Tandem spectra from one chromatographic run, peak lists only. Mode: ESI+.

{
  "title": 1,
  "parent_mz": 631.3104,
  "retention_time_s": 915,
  "peak_mz": [203.0558,260.1124,342.1966,373.2024],
  "int": [10,100,7,60]
}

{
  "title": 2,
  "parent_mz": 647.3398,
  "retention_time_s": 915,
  "peak_mz": [159.0671,202.1041,216.1227,242.1350,298.2028,386.2245,433.2184,600.3391,647.3415],
  "int": [2,2,37,2,2,2,18,2,100]
}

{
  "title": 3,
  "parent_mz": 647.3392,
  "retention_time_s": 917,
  "peak_mz": [123.1180,159.0669,202.1124,216.1231,242.1415,298.2003,386.2248,393.1812,416.2229,416.2444,433.2148,459.2404,515.2928,600.3170,600.3647,647.3391],
  "int": [2,2,4,28,1,3,5,2,2,1,37,3,3,2,4,100]
}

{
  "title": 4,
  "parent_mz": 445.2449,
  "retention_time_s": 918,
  "peak_mz": [73.0480,147.0649,163.0758,207.0340,207.0996,324.9847,341.0186,429.0929],
  "int": [3,8,6,3,3,9,100,18]
}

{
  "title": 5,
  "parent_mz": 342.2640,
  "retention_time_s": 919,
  "peak_mz": [127.0379,143.0930,145.0497,202.1109,273.0989,342.2640],
  "int": [9,14,2,28,13,100]
}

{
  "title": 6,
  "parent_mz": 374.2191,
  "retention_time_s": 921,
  "peak_mz": [73.0484,74.0495,123.1172,130.0653,133.0838,163.0743,177.1119,202.1093,207.1077,266.1257,267.0088,268.0023,268.9954,269.9949,284.0529,339.1864,356.0721,356.2399,356.2824,357.0689,357.1971,358.0694],
  "int": [4,4,3,6,7,10,3,4,3,3,3,9,14,40,5,4,8,4,7,5,14,100]
}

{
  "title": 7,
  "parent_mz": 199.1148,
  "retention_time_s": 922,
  "peak_mz": [69.0714,71.0493,83.0867,111.0427,111.1176,153.0854,157.0600,157.9774,158.0388,171.0432,181.1247,181.1609,199.1154],
  "int": [15,3,2,4,58,2,5,5,3,4,4,4,100]
}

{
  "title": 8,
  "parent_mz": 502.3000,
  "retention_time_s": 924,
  "peak_mz": [184.1671,201.1144,202.1080,246.1397,362.1880,402.2120,502.3042],
  "int": [2,6,2,2,10,39,100]
}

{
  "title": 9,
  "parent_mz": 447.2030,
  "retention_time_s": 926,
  "peak_mz": [119.0874,133.0681,147.0633,149.0591,202.1154,207.0335,237.1252,265.1378,326.9844,341.0166,341.0352,342.0206,343.0169,359.1239,429.1935,429.2670,431.0871],
  "int": [9,6,7,5,3,4,4,3,5,14,5,16,100,3,4,4,17]
}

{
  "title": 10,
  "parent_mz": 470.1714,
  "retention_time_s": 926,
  "peak_mz": [149.0961,165.0924,212.1114,213.0604,215.1285,216.1178,223.0923,240.1086,259.1559,303.1789,347.2200,391.2339,435.2544,453.2666,470.1721],
  "int": [7,4,3,16,47,4,4,100,4,10,5,5,32,4,79]
}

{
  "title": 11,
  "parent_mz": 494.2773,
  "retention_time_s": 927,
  "peak_mz": [293.1298,366.1808,366.2009,378.1813,423.2377],
  "int": [8,9,3,41,100]
}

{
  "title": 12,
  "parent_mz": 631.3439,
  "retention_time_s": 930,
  "peak_mz": [124.1115,158.1191,216.1218,228.1250,256.1529,256.1667,256.1914,284.2000,312.2188,314.1975,371.2276,416.2309,417.2227,442.2427,456.2673,498.3117,499.3138,542.3264,568.3112,586.3019,601.3589,631.3425],
  "int": [17,22,23,14,18,16,14,15,13,49,96,35,21,100,18,92,12,12,25,11,13,60]
}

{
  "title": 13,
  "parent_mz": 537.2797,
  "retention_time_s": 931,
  "peak_mz": [120.0557,122.0540,147.0733,148.0634,202.1141,204.1343,215.1241,259.1531,281.0500,281.0677,282.0474,303.1804,322.1587,325.1609,347.2004,367.2295,415.0396,416.0416,490.2720,504.0976,519.2924,537.2761],
  "int": [5,13,2,2,3,2,20,5,9,4,4,5,2,2,2,2,3,3,4,5,7,100]
}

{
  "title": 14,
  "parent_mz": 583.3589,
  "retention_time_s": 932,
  "peak_mz": [123.1180,168.1367,202.1081,216.1220,286.1683,369.2392,395.2577,451.3105,583.3602],
  "int": [1,1,1,15,2,30,1,2,100]
}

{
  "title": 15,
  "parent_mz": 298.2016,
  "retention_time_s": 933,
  "peak_mz": [100.0414,109.1010,132.0676,143.1047,167.1428,202.1118,266.0386,282.0506,298.2053],
  "int": [2,8,3,4,70,6,3,54,100]
}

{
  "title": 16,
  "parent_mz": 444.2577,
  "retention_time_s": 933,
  "peak_mz": [120.0555,145.0471,149.0952,159.0666,188.0921,202.1095,202.1264,214.1397,216.1306,284.1861,302.1532,320.1361,406.2736,426.2621,427.1568,444.2577],
  "int": [7,2,2,3,6,11,1,2,3,1,5,38,2,3,4,100]
}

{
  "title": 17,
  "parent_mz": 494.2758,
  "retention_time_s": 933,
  "peak_mz": [293.1326,378.1815,423.2382,485.2785],
  "int": [7,40,100,5]
}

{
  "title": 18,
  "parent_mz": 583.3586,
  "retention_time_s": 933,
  "peak_mz": [123.1161,168.1344,202.1107,216.1255,369.2385,395.2588,451.3411,583.3596],
  "int": [2,2,1,15,25,2,1,100]
}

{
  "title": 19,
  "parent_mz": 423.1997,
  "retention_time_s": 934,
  "peak_mz": [150.0776,193.0868,202.1190,423.2007],
  "int": [1,6,5,100]
}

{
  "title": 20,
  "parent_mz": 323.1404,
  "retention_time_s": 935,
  "peak_mz": [123.0431,127.0694,131.0490,143.0941,146.0642,157.0717,158.0622,160.0780,174.0787,175.0912,202.1082,227.1390,235.1675,245.1590,263.1648,277.1868,302.1906,305.1270,305.2129,305.2592,323.1398],
  "int": [4,4,88,6,13,4,73,6,7,5,12,4,4,7,6,7,6,100,22,11,21]
}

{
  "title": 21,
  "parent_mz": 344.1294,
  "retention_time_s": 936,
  "peak_mz": [114.0653,123.1195,143.0952,145.0501,149.0954,149.1053,162.0778,165.0897,167.1051,168.1417,184.1338,202.1098,213.0578,251.1631,278.2009,278.2189,284.6927,298.2695,298.2858,302.2004,327.0803,344.1306],
  "int": [5,4,3,3,5,3,5,3,3,3,3,14,18,5,3,10,4,6,3,3,2,100]
}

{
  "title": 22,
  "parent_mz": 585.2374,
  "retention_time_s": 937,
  "peak_mz": [213.0565,214.1326,238.1183,240.1054,280.1389,284.1874,298.1523,324.1397,327.1822,338.1526,355.1614,355.1763,360.0921,413.1504,444.1958,470.1620,470.1808,482.2072,510.1888,510.2072,567.2374,585.2314],
  "int": [21,11,11,50,36,10,12,18,15,13,8,46,16,15,57,35,36,12,41,88,10,100]
}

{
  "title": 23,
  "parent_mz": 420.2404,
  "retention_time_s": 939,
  "peak_mz": [123.1148,143.0939,145.0513,149.0208,159.0693,165.0925,176.0955,202.1111,216.1237,230.1131,242.1400,245.1580,284.1935,294.1826,298.2099,367.2521,385.2401,402.1807,402.2273,402.2564,403.1987,420.2369],
  "int": [4,2,1,2,2,1,3,2,38,2,2,3,1,11,2,1,1,4,2,1,3,100]
}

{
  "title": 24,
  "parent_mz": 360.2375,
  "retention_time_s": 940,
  "peak_mz": [105.0649,133.0643,143.0989,149.1000,171.1112,202.1108,203.1094,244.1282,261.1641,271.2635,272.2637,284.6871,289.1685,307.1886,314.0629,315.1905,319.0507,319.1220,325.1965,325.2114,342.1422,360.2366],
  "int": [6,100,7,6,9,20,6,17,10,11,15,7,18,11,7,13,16,17,8,8,17,93]
}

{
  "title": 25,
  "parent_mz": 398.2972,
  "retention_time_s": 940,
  "peak_mz": [123.1200,129.1198,172.1331,199.1753,202.1098,203.1324,216.1183,254.0200,258.1769,284.1902,284.6902,285.1777,294.0923,298.1964,298.2149,315.2028,345.2548,352.2222,380.2594,381.1816,384.7336,398.2918],
  "int": [16,6,100,10,32,6,7,7,11,11,8,23,6,13,6,6,8,6,11,7,11,53]
}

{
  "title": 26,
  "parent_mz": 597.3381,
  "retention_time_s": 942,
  "peak_mz": [123.1172,182.1208,216.1231,383.2232,597.3459],
  "int": [2,2,13,28,100]
}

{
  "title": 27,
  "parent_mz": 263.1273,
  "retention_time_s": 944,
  "peak_mz": [95.0496,121.0292,125.1350,133.0647,139.0398,149.0607,163.0749,173.0971,175.1134,199.1079,201.0928,203.1062,205.0722,212.8589,217.0869,217.1268,227.1094,227.1272,245.1129,245.1634,245.1969,246.2461],
  "int": [21,22,7,15,100,13,51,10,14,26,7,8,9,18,9,36,31,23,96,10,10,9]
}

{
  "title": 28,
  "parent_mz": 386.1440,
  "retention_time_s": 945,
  "peak_mz": [123.1228,155.0297,190.1270,191.1286,199.1328,202.1016,202.1254,207.0972,216.1079,228.1279,254.1037,258.1719,277.1421,282.0499,295.1517,302.1933,324.2333,333.2006,339.1445,341.1232,350.2324,386.1445],
  "int": [5,11,4,5,4,6,2,13,2,3,3,2,5,4,4,3,4,2,53,7,5,100]
}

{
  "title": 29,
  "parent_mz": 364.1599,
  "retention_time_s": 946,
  "peak_mz": [115.0330,123.1115,127.0415,133.0546,133.0857,141.0518,149.0918,167.1069,184.1094,202.1104,223.1304,243.1499,247.1193,284.1828,285.1857,292.2791,310.2806,318.0787,346.1453,347.2318,347.2579,350.2311],
  "int": [22,25,25,23,20,40,27,100,45,54,15,27,15,35,21,47,18,18,59,84,46,28]
}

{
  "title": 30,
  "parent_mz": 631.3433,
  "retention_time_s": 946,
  "peak_mz": [123.1167,159.0686,202.1084,216.1238,242.1319,314.2011,370.2003,370.2256,371.2299,415.1164,416.2259,417.2194,417.2509,429.2229,429.2404,461.2323,474.2365,545.2450,584.3281,584.3445,601.3101,631.3456],
  "int": [3,1,7,18,1,4,1,6,2,2,8,14,2,1,7,1,2,3,2,2,2,100]
}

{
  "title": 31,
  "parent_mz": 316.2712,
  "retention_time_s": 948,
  "peak_mz": [60.0573,102.0942,123.1188,132.1030,145.0437,172.9876,176.1062,185.0667,201.0166,202.1091,216.1200,216.1325,224.0515,224.0626,229.1338,252.0607,257.0504,263.1616,270.0539,275.0590,298.1622,298.1917],
  "int": [40,11,17,12,10,13,13,9,8,24,20,10,24,10,10,15,58,9,12,100,12,14]
}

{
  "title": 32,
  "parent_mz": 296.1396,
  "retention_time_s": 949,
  "peak_mz": [123.1190,134.0634,144.0790,149.0229,154.0685,182.0640,184.0711,184.1266,188.0069,199.0876,202.1106,218.1560,233.1284,250.0736,250.1281,255.0962,255.1220,268.1411,268.1538,278.0735,278.1376,278.1689],
  "int": [13,8,29,14,17,100,9,17,11,25,31,8,13,9,9,81,15,14,23,16,25,21]
}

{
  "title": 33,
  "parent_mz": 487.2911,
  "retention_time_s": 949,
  "peak_mz": [120.0573,123.1134,146.0770,168.1365,202.1381,253.0549,271.0640,271.1055,272.0693,284.6906,289.0723,423.1857,424.2137,429.2690,433.1596,440.3007,469.1810,469.2361,469.2928,485.0282,485.2830,487.2945],
  "int": [22,2,2,8,4,11,23,1,2,2,4,1,1,2,1,2,23,2,1,1,1,100]
}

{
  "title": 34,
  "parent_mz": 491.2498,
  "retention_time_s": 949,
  "peak_mz": [120.0588,123.1186,146.0702,202.1013,202.1291,213.0866,233.1419,255.1221,257.0396,257.0543,275.0605,293.0531,347.2556,368.2629,427.2368,445.1766,445.1996,473.1774,473.1921,473.2219,473.2682,491.2510],
  "int": [32,2,8,2,10,3,5,2,4,14,13,3,4,4,3,2,10,14,2,7,6,100]
}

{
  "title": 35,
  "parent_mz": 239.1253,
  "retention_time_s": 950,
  "peak_mz": [85.0605,123.0038,133.0695,146.0266,151.0395,151.0829,161.0997,163.0738,165.0136,179.1013,181.0922,193.0466,193.0967,197.0798,197.1210,203.1477,211.0657,221.0909,221.1049,221.1176,221.1544,239.1261],
  "int": [1,1,4,1,3,1,1,1,2,2,2,12,7,3,3,4,2,2,1,2,8,100]
}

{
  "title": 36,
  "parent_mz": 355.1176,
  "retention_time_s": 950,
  "peak_mz": [73.0478,162.0878,166.0911,169.1037,184.1379,202.1095,223.1393,241.0895,254.8659,255.0476,255.0646,267.0004,268.0349,273.0634,273.0916,284.9974,285.1927,291.0766,314.0951,326.2295,337.2017,337.2449],
  "int": [18,5,5,8,4,18,7,6,8,14,5,100,4,77,7,8,4,8,28,7,9,12]
}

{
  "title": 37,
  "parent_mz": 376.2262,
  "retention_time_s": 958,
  "peak_mz": [120.0572,121.0608,123.1196,133.0865,157.0906,165.0943,175.1004,202.1457,222.1416,304.1981,323.0233,358.2251,359.2170,360.0887,376.2251],
  "int": [29,2,5,2,2,2,1,6,3,2,7,2,6,2,100]
}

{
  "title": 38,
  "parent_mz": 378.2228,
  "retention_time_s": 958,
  "peak_mz": [81.0715,120.0583,122.0550,184.1304,202.1030,204.1372,245.1649,250.1538,378.2209],
  "int": [3,5,43,3,8,4,2,2,100]
}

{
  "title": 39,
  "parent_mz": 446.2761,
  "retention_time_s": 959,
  "peak_mz": [73.0474,136.0625,147.0620,148.0676,207.0320,227.1478,293.2112,302.1717,317.2372,324.9828,325.9890,335.2330,341.0175,342.0192,353.2459,371.2455,410.2677,410.2922,428.2361,428.2775,430.0963,446.2807],
  "int": [1,15,2,1,2,1,2,1,2,2,1,10,8,22,4,2,6,2,1,12,5,100]
}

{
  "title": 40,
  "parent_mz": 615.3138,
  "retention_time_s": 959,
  "peak_mz": [123.1204,202.1059,216.1235,298.2008,314.1797,354.1994,361.1537,401.1935,427.2007,427.2240,438.2473,615.3161],
  "int": [2,2,25,3,3,5,2,54,3,3,2,100]
}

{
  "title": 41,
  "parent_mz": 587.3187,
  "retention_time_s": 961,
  "peak_mz": [123.1189,125.0945,159.0611,202.1029,216.1233,242.1375,298.1873,298.2026,326.2015,333.1728,373.1965,399.2145,455.2719,540.3356,587.3163],
  "int": [3,3,3,5,35,2,2,3,5,2,45,2,2,3,100]
}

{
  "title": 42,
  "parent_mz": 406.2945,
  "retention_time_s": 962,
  "peak_mz": [227.1406,243.1423,244.1860,253.1530,270.1819,281.0469,286.1896,307.2398,307.2515,317.2183,317.2359,325.2593,335.2379,352.2630,353.2469,356.2331,370.2722,371.2558,371.2804,388.2830,388.3163,389.2766],
  "int": [10,15,7,11,7,5,7,8,8,15,11,6,100,48,79,5,68,18,5,63,7,14]
}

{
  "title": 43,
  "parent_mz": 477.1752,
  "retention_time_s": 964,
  "peak_mz": [133.0642,163.0388,202.1125,220.1261,277.1634,309.0978,327.1164,327.1297,371.2079,385.1103,395.2327,431.0919,431.1191,431.2795,441.8073,442.0624,442.1603,459.1535,459.1847,459.2452,459.2941,471.3196],
  "int": [54,16,12,15,12,18,6,12,7,9,9,7,7,100,12,10,12,5,13,11,15,10]
}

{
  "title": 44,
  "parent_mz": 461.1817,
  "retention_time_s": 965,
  "peak_mz": [85.0289,129.0526,133.0647,135.0874,147.0428,163.0445,202.1114,279.1338,293.0938,297.1309,297.1461,311.1053,311.1216,351.1542,355.2016,355.2618,355.2766,373.2731,443.1704,443.2847,443.3292],
  "int": [4,5,100,8,23,3,4,4,12,12,11,10,3,6,5,20,15,18,6,14,7]
}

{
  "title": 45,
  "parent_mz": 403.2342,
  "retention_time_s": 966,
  "peak_mz": [89.0619,121.0650,133.0676,133.0859,149.0993,165.0900,167.0951,177.1120,185.0905,196.1357,203.0941,203.1404,209.1095,259.1491,284.1833,324.2122,357.1221,359.2130,367.2307,384.7389,385.2260,385.2510],
  "int": [49,98,10,35,12,100,21,28,11,12,21,9,13,12,34,12,13,22,14,13,17,16]
}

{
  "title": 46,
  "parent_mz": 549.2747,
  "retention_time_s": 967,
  "peak_mz": [355.2567,373.1611,391.1502,406.1713,408.1711,413.1829,426.1819,431.1811,442.1813,444.1885,444.2097,447.1849,449.1978,462.2077,465.2046,467.2053,477.2072,477.2473,495.2048,503.2182,508.2598,549.2775],
  "int": [6,10,6,5,16,5,48,6,11,19,12,48,7,100,12,4,18,7,5,4,5,5]
}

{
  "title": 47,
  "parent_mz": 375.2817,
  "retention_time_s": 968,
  "peak_mz": [213.1594,269.9902,270.1318,270.9901,271.0105,319.2435,339.2589,357.1928,357.2680,359.0697,375.2789],
  "int": [4,7,4,7,4,4,8,5,100,18,25]
}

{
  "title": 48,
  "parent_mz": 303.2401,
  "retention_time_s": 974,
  "peak_mz": [60.0583,60.0896,123.1174,151.0362,157.0292,202.1140,229.1292,239.1500,243.1715,250.1433,257.1339,285.1103,285.1877,285.2142,286.1701],
  "int": [100,5,7,16,22,6,3,3,12,9,58,21,13,16,14]
}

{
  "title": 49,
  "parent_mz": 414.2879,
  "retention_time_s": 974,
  "peak_mz": [123.1189,143.0968,193.1299,202.1104,258.1711,282.1366,304.2394,333.2003,354.2157,368.0565,414.2853],
  "int": [3,4,5,5,62,5,3,3,2,7,100]
}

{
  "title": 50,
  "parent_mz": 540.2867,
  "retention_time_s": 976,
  "peak_mz": [216.1266,226.1906,253.1229,271.1208,279.1172,282.1369,283.0477,295.0852,296.1068,297.1056,297.1694,298.1046,298.2137,299.1153,369.1365,453.2563,481.2732,522.2438,522.2671,522.2938,522.3257,540.2854],
  "int": [1,1,1,1,1,1,1,1,1,15,1,11,1,2,2,1,2,3,6,1,1,100]
}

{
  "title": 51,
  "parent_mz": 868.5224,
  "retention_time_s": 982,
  "peak_mz": [123.1131,166.1582,202.1083,216.1214,216.1454,245.1494,285.1732,298.2001,298.2204,311.2004,371.2224,453.2850,453.3038,499.2782,499.2994,499.3197,571.3278,654.3602,654.3829,736.4795,868.5204],
  "int": [1,4,2,26,1,3,9,12,5,2,9,15,9,9,8,3,8,3,10,2,100]
}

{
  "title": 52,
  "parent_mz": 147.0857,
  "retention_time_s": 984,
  "peak_mz": [61.0314,89.0616,119.0861],
  "int": [30,100,20]
}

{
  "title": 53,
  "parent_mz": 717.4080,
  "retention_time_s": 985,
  "peak_mz": [185.0093,197.0460,199.0248,229.0358,241.0732,267.0698,268.0711,269.0689,287.0773,351.1460,369.1558,387.1683],
  "int": [4,4,3,7,6,4,4,15,6,8,26,100]
}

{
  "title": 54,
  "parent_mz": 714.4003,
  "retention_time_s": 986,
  "peak_mz": [227.0346,238.0693,253.0480,266.0636,267.0680,268.0782,330.1329,332.1457,348.1435,348.1727,349.1484,350.1538,366.1538,367.1599,384.1702,385.1674,438.1721,465.1941,478.2019,560.2807],
  "int": [5,4,3,30,100,3,3,9,25,3,51,6,26,58,30,75,7,4,23,7]
}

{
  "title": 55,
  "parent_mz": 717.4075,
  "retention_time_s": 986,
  "peak_mz": [185.0083,199.0255,229.0363,241.0732,267.0611,268.0743,269.0674,287.0802,351.1422,369.1576,387.1679,717.4031],
  "int": [4,4,7,6,4,4,15,6,11,24,100,6]
}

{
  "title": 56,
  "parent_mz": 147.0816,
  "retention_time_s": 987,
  "peak_mz": [61.0311,89.0613,119.0865,147.0813],
  "int": [12,43,8,100]
}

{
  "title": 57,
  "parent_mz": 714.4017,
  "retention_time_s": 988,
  "peak_mz": [227.0360,238.0685,253.0521,265.0669,266.0632,267.0682,268.0731,332.1417,348.1437,349.1461,350.1534,366.1512,367.1571,384.1704,385.1676,438.1699,478.2011,560.2815],
  "int": [9,4,4,3,34,100,4,12,26,57,7,27,62,40,82,10,19,4]
}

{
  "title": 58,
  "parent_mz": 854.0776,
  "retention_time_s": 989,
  "peak_mz": [155.1063,173.1143,195.1367,213.1497,227.0375,267.0665,277.2146,295.2278,296.2297,349.1306,349.1512,367.1598,368.1700,369.1576,385.1652,385.1866,386.1635,386.1825,387.1689,715.3876,715.4288,717.4059],
  "int": [17,6,26,9,9,23,27,29,8,9,13,31,13,25,37,12,9,6,100,6,7,21]
}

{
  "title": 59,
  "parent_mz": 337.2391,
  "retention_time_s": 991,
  "peak_mz": [123.1164,143.0954,145.1202,157.0864,169.1002,187.1438,193.1469,202.1076,204.0623,205.0660,207.1366,209.1259,243.1483,245.1559,277.1787,283.2113,287.2162,291.2069,291.2270,301.2172,319.1824,319.2339],
  "int": [18,16,15,18,20,19,15,33,32,22,23,25,18,20,26,41,33,17,16,71,44,100]
}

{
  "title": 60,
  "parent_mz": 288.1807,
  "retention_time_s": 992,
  "peak_mz": [169.0875,197.0821,225.1502,270.3036,271.1527],
  "int": [8,14,13,4,100]
}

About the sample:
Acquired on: TripleTOF 5600
Material: culture medium
Method: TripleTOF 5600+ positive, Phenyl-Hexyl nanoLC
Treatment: 5.13 M NaCl
Run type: medium control
Study: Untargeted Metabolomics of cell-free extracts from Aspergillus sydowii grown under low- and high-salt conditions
